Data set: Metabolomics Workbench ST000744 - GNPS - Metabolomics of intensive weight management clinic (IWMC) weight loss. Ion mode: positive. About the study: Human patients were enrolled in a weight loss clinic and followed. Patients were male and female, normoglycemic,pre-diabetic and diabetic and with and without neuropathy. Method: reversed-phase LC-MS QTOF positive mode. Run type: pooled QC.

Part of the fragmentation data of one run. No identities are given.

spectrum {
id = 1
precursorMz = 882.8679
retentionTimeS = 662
879.939 | 38; 664.651 | 40; 637.602 | 37; 609.570 | 613; 608.569 | 486
607.566 | 190; 600.509 | 65; 581.540 | 999; 580.537 | 857; 579.540 | 294
578.517 | 39; 553.500 | 49; 552.514 | 117; 523.454 | 44
}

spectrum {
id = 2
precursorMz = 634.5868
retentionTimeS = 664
634.582 | 999; 632.605 | 14; 632.577 | 43; 617.444 | 264; 617.415 | 276
616.610 | 28; 509.855 | 51; 491.264 | 67; 429.252 | 24; 291.233 | 227
247.202 | 42; 163.110 | 29; 133.082 | 61; 121.072 | 38
}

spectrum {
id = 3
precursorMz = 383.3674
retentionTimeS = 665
383.365 | 999; 313.306 | 13; 301.293 | 25; 301.279 | 20; 301.141 | 588
285.262 | 16; 273.253 | 26; 257.224 | 25; 243.213 | 35; 219.212 | 15
217.194 | 22; 215.180 | 29; 203.185 | 14; 189.168 | 25; 187.145 | 23
175.145 | 43; 163.147 | 16; 161.135 | 42; 157.102 | 22; 149.129 | 17
147.118 | 35; 137.130 | 14; 135.116 | 34; 123.117 | 25; 119.085 | 19
109.103 | 16; 95.083 | 17; 81.068 | 27
}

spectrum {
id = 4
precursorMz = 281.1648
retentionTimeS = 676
281.165 | 210; 207.091 | 172; 206.089 | 82; 205.087 | 25; 151.028 | 999
150.026 | 802; 149.023 | 587; 123.032 | 29; 122.032 | 39; 121.028 | 47
93.034 | 11
}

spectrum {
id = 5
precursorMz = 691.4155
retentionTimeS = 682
691.421 | 321; 413.264 | 999; 370.353 | 97; 369.351 | 89; 301.140 | 264
}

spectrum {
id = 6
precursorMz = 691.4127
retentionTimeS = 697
691.417 | 364; 413.267 | 999; 370.356 | 65; 369.354 | 48; 301.140 | 321
}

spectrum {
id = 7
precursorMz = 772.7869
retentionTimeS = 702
772.794 | 999; 755.761 | 562; 755.576 | 15; 713.118 | 30; 712.896 | 35
712.881 | 19; 712.754 | 20; 694.793 | 20; 671.582 | 39; 668.821 | 14
668.801 | 14; 657.646 | 18; 613.647 | 14; 571.623 | 36; 564.878 | 13
545.532 | 39; 492.543 | 45; 475.527 | 154; 475.497 | 16; 405.369 | 19
333.354 | 14; 298.273 | 40; 293.262 | 16; 279.241 | 34; 184.074 | 67
125.132 | 14; 97.100 | 20; 71.087 | 14
}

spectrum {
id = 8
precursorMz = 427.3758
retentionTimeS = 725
427.382 | 976; 410.372 | 72; 383.252 | 139; 383.204 | 115; 383.177 | 999
345.044 | 131; 344.991 | 66; 344.984 | 153; 341.126 | 207; 339.056 | 65
315.242 | 210; 301.140 | 154; 263.141 | 29; 262.983 | 474; 262.905 | 144
203.124 | 50; 185.116 | 807; 149.023 | 396; 139.124 | 42; 139.108 | 317
128.953 | 60; 121.099 | 39; 119.050 | 39; 118.971 | 58; 105.028 | 629
104.994 | 127; 88.112 | 66; 62.989 | 37
}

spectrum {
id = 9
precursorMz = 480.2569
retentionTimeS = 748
480.262 | 600; 463.377 | 44; 462.250 | 116; 445.372 | 16; 420.188 | 21
375.913 | 16; 281.048 | 13; 167.993 | 179; 90.118 | 37; 89.116 | 392
88.113 | 999
}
